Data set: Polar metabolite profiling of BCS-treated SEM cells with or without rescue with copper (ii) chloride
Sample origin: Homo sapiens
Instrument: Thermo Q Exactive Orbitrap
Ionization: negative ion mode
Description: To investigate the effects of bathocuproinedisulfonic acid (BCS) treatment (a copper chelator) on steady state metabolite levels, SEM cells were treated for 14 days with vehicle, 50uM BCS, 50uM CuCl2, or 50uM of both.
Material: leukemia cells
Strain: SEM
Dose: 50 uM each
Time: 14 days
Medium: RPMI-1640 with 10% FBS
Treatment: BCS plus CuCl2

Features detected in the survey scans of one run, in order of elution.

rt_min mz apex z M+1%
4.45 88.106 1.8e6 - -
4.50 259.095 1.4e6 - -
4.52 78.906 1.5e6 - -
4.52 260.095 1.3e6 - -
4.55 126.986 1.6e6 - -
4.59 259.949 9.5e5 - -
4.64 189.979 1.8e6 - -
4.64 236.969 1.2e6 - -
4.67 262.989 1.9e6 - -
4.69 108.004 2.0e6 - -
4.73 263.972 1.8e6 - -
4.76 306.842 1.4e6 - -
4.93 78.906 1.7e6 - -
4.93 229.016 1.7e6 - -
4.96 229.974 1.6e6 - -
5.01 168.046 1.8e6 - -
5.01 306.841 1.5e6 - -
5.06 286.971 1.5e6 - -
5.15 236.969 1.7e6 - -
5.15 168.046 1.7e6 - -
5.15 126.986 1.7e6 - -
5.18 306.841 1.5e6 - -
5.20 258.874 1.8e6 - -
5.24 261.194 1.1e6 - -
5.30 171.996 2.0e6 - -
5.32 307.127 1.8e6 - -
5.32 399.968 1.3e6 - -
5.39 275.013 1.3e6 - -
5.44 243.989 2.0e6 - -
5.47 120.999 2.0e6 - -
5.47 154.048 1.5e6 - -
5.51 273.965 8.5e5 - -
5.54 305.979 1.8e6 - -
5.69 130.087 1.5e6 - -
5.71 229.974 1.8e6 - -
5.71 273.965 7.7e5 - -
5.71 255.982 1.8e6 - -
5.76 138.943 1.4e6 - -
5.78 263.973 1.3e6 - -
5.83 396.179 8.1e5 - -
5.83 307.129 6.6e5 - -
5.86 183.000 1.5e6 - -
5.88 394.748 1.9e6 - -
5.88 80.965 1.3e6 - -
5.88 262.988 1.2e6 - -
5.90 378.970 6.0e5 - -
5.91 87.997 1.9e6 - -
5.91 152.985 1.0e6 - -
5.91 391.183 6.5e5 - -
5.91 71.014 5.3e5 - -
5.91 232.986 4.0e5 - -
5.93 145.014 1.2e6 - -
5.93 494.891 6.4e5 - -
5.93 115.040 5.5e5 - -
5.95 348.997 6.5e5 - -
5.95 87.045 6.3e5 - -
5.98 91.022 1.6e6 - -
5.98 379.978 1.2e6 - -
6.00 157.123 1.4e6 - -
6.00 165.041 7.5e5 - -
6.00 199.170 6.1e5 - -
6.00 256.237 4.5e5 - -
6.00 134.007 3.4e5 - -
6.00 417.950 3.3e5 - -
6.03 115.076 1.1e6 - -
6.03 814.922 5.7e5 - -
6.03 122.025 3.2e5 - -
6.03 248.973 2.3e5 - -
6.05 394.752 1.4e6 1 20
6.05 395.014 6.4e5 - -
6.05 183.988 6.0e5 - -
6.05 227.202 3.5e5 - -
6.05 369.003 3.2e5 - -
6.05 343.967 3.1e5 - -
6.05 154.004 3.1e5 - -
6.05 239.060 3.0e5 - -
6.05 288.916 2.3e5 - -
6.05 281.248 2.2e5 - -
6.08 255.233 2.0e6 - -
6.08 790.971 6.6e5 - -
6.08 391.182 3.9e5 - -
6.08 220.179 3.6e5 - -
6.08 88.107 3.1e5 - -
6.08 233.155 2.0e5 - -
6.10 394.881 6.5e5 - -
6.10 359.061 2.9e5 - -
6.10 427.941 2.6e5 - -
6.10 277.944 3.2e5 - -
6.10 135.030 3.2e5 - -
6.10 396.174 2.9e5 - -
6.10 256.973 2.4e5 - -
6.10 232.993 1.9e5 - -
6.12 625.952 9.8e5 - -
6.12 154.996 3.4e5 - -
6.12 472.944 2.9e5 - -
6.12 243.051 1.8e5 - -
6.12 395.787 1.8e5 - -
6.15 84.332 3.6e5 - -
6.15 76.970 2.2e5 - -
6.15 258.094 2.0e5 - -
6.17 381.989 3.5e5 - -
6.17 139.998 2.3e5 - -
6.17 167.988 2.1e5 - -
6.17 237.125 2.0e5 - -
6.17 81.046 1.9e5 - -
6.17 277.145 1.8e5 - -
6.20 813.927 8.3e5 - -
6.20 153.992 4.8e5 - -
6.20 306.967 4.5e5 - -
6.20 139.005 4.2e5 - -
6.20 165.020 3.0e5 - -
6.20 123.009 3.0e5 - -
6.20 185.112 2.9e5 - -
6.20 606.055 2.5e5 - -
6.20 153.946 2.3e5 - -
6.20 111.994 1.9e5 - -
6.22 154.996 3.1e5 - -
6.22 382.983 2.8e5 - -
6.22 264.160 2.7e5 - -
6.22 198.986 1.9e5 - -
6.22 100.985 1.5e5 - -
6.22 105.019 1.4e5 - -
6.24 277.944 1.4e5 - -
6.24 241.217 1.2e5 - -
6.25 166.054 9.0e5 - -
6.25 157.087 2.9e5 - -
6.25 432.921 1.8e5 - -
6.25 307.128 1.3e5 - -
6.27 182.989 2.5e5 - -
6.27 199.991 2.3e5 - -
6.27 84.444 1.8e5 - -
6.27 284.268 1.4e5 - -
6.27 154.048 1.4e5 - -
6.29 418.943 1.3e5 - -
6.30 292.964 1.0e5 - -
6.32 395.174 6.3e5 - -
6.32 394.745 3.1e5 - -
6.32 180.990 2.4e5 - -
6.32 184.961 1.7e5 - -
6.32 98.025 1.4e5 - -
6.32 372.957 1.4e5 - -
6.35 94.981 1.8e6 - -
6.35 143.108 1.3e6 - -
6.35 135.986 2.6e5 - -
6.35 112.985 1.9e5 - -
6.35 236.105 1.0e5 - -
6.37 128.035 1.2e6 - -
6.37 122.025 2.5e5 - -
6.37 230.986 2.5e5 - -
6.37 163.025 2.3e5 - -
6.37 169.087 1.9e5 - -
6.37 84.444 1.8e5 - -
6.37 194.989 1.6e5 - -
6.37 322.981 1.5e5 - -
6.37 329.052 1.4e5 - -
6.37 138.005 1.3e5 - -
6.37 748.981 1.3e5 - -
6.37 426.953 1.1e5 - -
6.39 201.982 2.0e5 - -
6.39 146.025 1.8e5 - -
6.39 229.035 1.1e5 - -
6.39 91.029 1.1e5 - -
6.42 122.991 7.1e5 - -
6.42 834.904 2.1e5 - -
6.42 297.048 1.5e5 - -
6.42 88.107 1.2e5 - -
6.42 136.040 1.2e5 - -
6.42 305.052 1.1e5 - -
6.44 121.029 1.3e6 - -
6.44 394.987 6.4e5 - -
6.46 456.939 1.0e5 - -
6.47 171.139 7.2e5 - -
6.47 84.444 2.1e5 - -
6.47 236.106 1.2e5 - -
6.47 287.041 1.2e5 - -
6.49 154.058 1.1e6 - -
6.49 84.333 7.1e5 - -
6.49 458.903 6.9e5 - -
6.49 148.044 5.6e5 - -
6.49 273.006 4.0e5 - -
6.49 153.991 3.6e5 - -
6.49 395.164 2.7e5 - -
6.49 259.046 1.9e5 - -
6.49 444.974 1.8e5 - -
6.49 828.897 1.7e5 - -
6.49 137.036 1.4e5 - -
6.49 359.061 1.2e5 - -
6.49 167.988 1.1e5 - -
6.49 139.040 9.6e4 - -
6.52 203.083 8.4e5 - -
6.52 105.019 1.8e5 - -
6.52 100.986 1.3e5 - -
6.52 88.004 1.2e5 - -
6.52 188.026 1.1e5 - -
6.52 80.891 1.1e5 - -
6.54 352.015 7.7e5 - -
6.54 186.046 8.5e5 - -
6.54 509.014 4.4e5 - -
6.54 248.973 3.7e5 - -
6.54 172.958 3.4e5 - -
6.54 143.071 2.8e5 - -
6.54 183.012 1.8e5 - -
6.54 354.012 1.6e5 - -
6.54 169.098 1.5e5 - -
6.54 219.016 1.4e5 - -
6.54 103.040 1.4e5 - -
6.56 394.751 2.9e5 - -
6.57 167.994 1.9e5 - -
6.57 171.066 1.6e5 - -
6.57 241.217 1.5e5 - -
6.57 163.077 1.4e5 - -
6.59 154.996 2.1e5 - -
6.59 154.047 1.3e5 - -
6.59 544.944 1.3e5 - -
6.59 144.111 1.2e5 - -
6.59 125.024 9.5e4 - -
6.62 127.004 1.1e5 - -
6.62 393.982 1.1e5 - -
6.62 159.066 1.0e5 - -
6.64 198.015 1.1e6 - -
6.64 368.011 4.5e5 - -
6.64 112.985 1.9e5 - -
6.64 170.020 1.3e5 - -
6.64 99.007 1.1e5 - -
6.64 239.140 9.7e4 - -
6.67 780.953 9.0e5 1 33
6.67 395.000 2.7e5 - -
6.67 153.991 2.5e5 - -
6.67 185.112 2.2e5 - -
6.67 135.986 1.6e5 - -
6.67 274.894 1.5e5 - -
6.67 199.098 1.3e5 - -
6.67 127.040 1.3e5 - -
6.67 292.964 1.3e5 - -
6.67 137.024 1.1e5 - -
6.69 182.989 2.7e5 - -
6.69 731.003 1.9e5 - -
6.69 108.003 1.6e5 - -
6.69 349.014 1.3e5 - -
6.69 367.991 1.1e5 - -
6.69 201.113 9.5e4 - -
6.72 171.103 3.8e5 - -
6.72 288.917 2.5e5 - -
6.72 196.041 2.0e5 - -
6.72 802.934 2.0e5 - -
6.72 199.022 1.8e5 - -
6.72 796.926 1.6e5 - -
6.72 187.098 1.2e5 - -
6.72 223.029 1.2e5 - -
6.72 213.982 1.2e5 - -
6.72 146.025 1.1e5 - -
6.72 221.155 1.1e5 - -
6.72 201.982 1.0e5 - -
6.73 274.988 2.3e5 - -
6.74 143.108 1.4e6 - -
6.74 460.901 3.4e5 - -
6.74 154.003 2.0e5 - -
6.74 249.010 1.8e5 - -
6.74 699.022 1.8e5 - -
6.74 105.019 1.8e5 - -
6.74 440.970 1.8e5 - -
6.74 145.051 1.5e5 - -
6.74 185.118 1.4e5 - -
6.74 205.160 1.4e5 - -
6.74 169.087 1.3e5 - -
6.74 154.048 1.3e5 - -
6.74 131.035 1.2e5 - -
6.76 286.920 4.1e5 - -
6.76 362.946 3.5e5 - -
6.76 561.989 3.4e5 - -
6.76 362.956 2.4e5 - -
6.77 425.989 1.1e6 - -
6.77 593.978 4.3e5 - -
6.77 233.015 3.9e5 - -
6.77 744.989 2.9e5 - -
6.77 153.991 2.3e5 - -
6.77 135.971 2.2e5 - -
6.77 214.010 2.1e5 - -
6.77 161.036 1.8e5 - -
6.77 317.043 1.7e5 - -
6.77 459.905 1.5e5 - -
6.77 95.014 1.3e5 - -
6.77 484.977 1.2e5 - -
6.77 297.883 1.1e5 - -
6.79 218.024 4.6e5 - -
6.79 275.001 3.7e5 - -
6.79 154.981 3.7e5 - -
6.79 278.012 3.5e5 - -
6.79 80.891 2.3e5 - -
6.79 244.007 1.8e5 - -
6.79 180.993 1.6e5 - -
6.79 118.005 1.4e5 - -
6.79 221.015 1.4e5 - -
6.79 197.996 1.3e5 - -
6.79 356.999 1.2e5 - -
6.79 177.092 1.2e5 - -
6.79 80.965 1.1e5 - -
6.81 187.022 1.3e6 - -
6.81 319.003 1.0e6 - -
6.81 316.040 8.5e5 - -
6.81 363.017 5.1e5 - -
6.81 275.029 4.5e5 - -
6.81 122.001 2.4e5 - -
6.81 159.015 2.2e5 - -
6.81 219.016 2.2e5 - -
6.81 366.970 1.6e5 - -
6.81 207.051 1.5e5 - -
6.81 198.954 1.2e5 - -
6.81 303.045 9.9e4 - -
6.83 426.992 1.8e5 - -
6.84 80.780 8.0e5 - -
6.84 248.002 2.4e5 - -
6.84 731.006 1.8e5 - -
6.84 363.024 1.8e5 - -
6.84 462.919 1.7e5 - -
6.84 154.047 1.5e5 - -
6.84 594.980 1.3e5 - -
6.84 338.972 1.1e5 - -
6.84 262.014 1.1e5 - -
6.84 353.017 9.9e4 - -
6.84 258.921 9.8e4 - -
6.86 394.764 1.5e5 - -
6.86 123.009 5.2e5 - -
6.86 749.985 2.8e5 - -
6.86 80.779 2.4e5 - -
6.86 220.008 2.1e5 - -
6.86 295.885 1.3e5 - -
6.86 294.982 1.2e5 - -
6.88 261.010 7.0e5 - -
6.89 246.023 8.0e5 - -
6.89 363.012 3.8e5 - -
6.89 90.750 1.6e5 - -
6.89 274.896 1.3e5 - -
6.89 226.018 1.3e5 - -
6.89 199.991 1.2e5 - -
6.91 111.009 1.6e6 - -
6.91 362.970 5.4e5 - -
6.91 274.998 4.8e5 - -
6.91 247.011 3.3e5 - -
6.91 216.030 2.7e5 - -
6.91 320.007 2.5e5 - -
6.91 363.175 2.3e5 - -
6.91 293.024 2.2e5 - -
6.91 362.963 2.1e5 - -
6.91 117.035 2.1e5 - -
6.91 275.133 2.0e5 - -
6.91 188.026 1.5e5 - -
6.91 169.098 1.3e5 - -
6.91 278.020 9.9e4 - -
6.91 198.986 9.8e4 - -
6.91 88.004 9.7e4 - -
6.94 126.986 1.1e6 - -
6.94 362.975 6.0e5 - -
6.94 362.812 2.2e5 - -
6.94 204.013 2.2e5 - -
6.94 715.015 1.9e5 - -
6.94 400.949 1.8e5 - -
6.94 764.955 1.5e5 - -
6.94 146.025 1.5e5 - -
6.94 518.947 1.4e5 - -
6.94 153.946 1.4e5 - -
6.94 198.954 1.2e5 - -
6.94 173.082 1.1e5 - -
6.94 137.105 1.1e5 - -
6.94 332.023 1.0e5 - -
6.96 137.036 1.6e5 - -
6.96 424.968 1.4e5 - -
6.96 144.111 1.0e5 - -
6.96 199.098 9.7e4 - -
6.96 177.041 9.5e4 - -
6.99 748.982 7.4e5 - -
6.99 270.102 4.2e5 - -
6.99 274.006 2.1e5 - -
6.99 141.017 1.9e5 - -
6.99 385.979 1.8e5 - -
6.99 218.028 1.6e5 - -
6.99 199.018 1.1e5 - -
6.99 396.039 9.6e4 - -
6.99 161.046 9.4e4 - -
7.01 288.034 2.2e5 - -
7.01 290.013 1.7e5 - -
7.01 129.019 1.2e6 - -
7.01 574.082 1.5e5 - -
7.01 137.941 1.4e5 - -
7.01 250.145 1.3e5 - -
7.04 203.017 3.3e5 - -
7.04 154.996 2.0e5 - -
7.04 394.756 1.8e5 - -
7.04 185.082 1.5e5 - -
7.04 311.995 1.4e5 - -
7.04 201.113 1.3e5 - -
7.06 384.975 1.0e6 - -
7.06 129.056 3.4e5 - -
7.06 163.025 3.2e5 - -
7.06 770.962 2.7e5 - -
7.06 372.971 1.2e5 - -
7.06 494.970 1.1e5 - -
7.09 201.026 6.3e5 - -
7.09 354.961 1.3e5 - -
7.09 169.015 1.2e5 - -
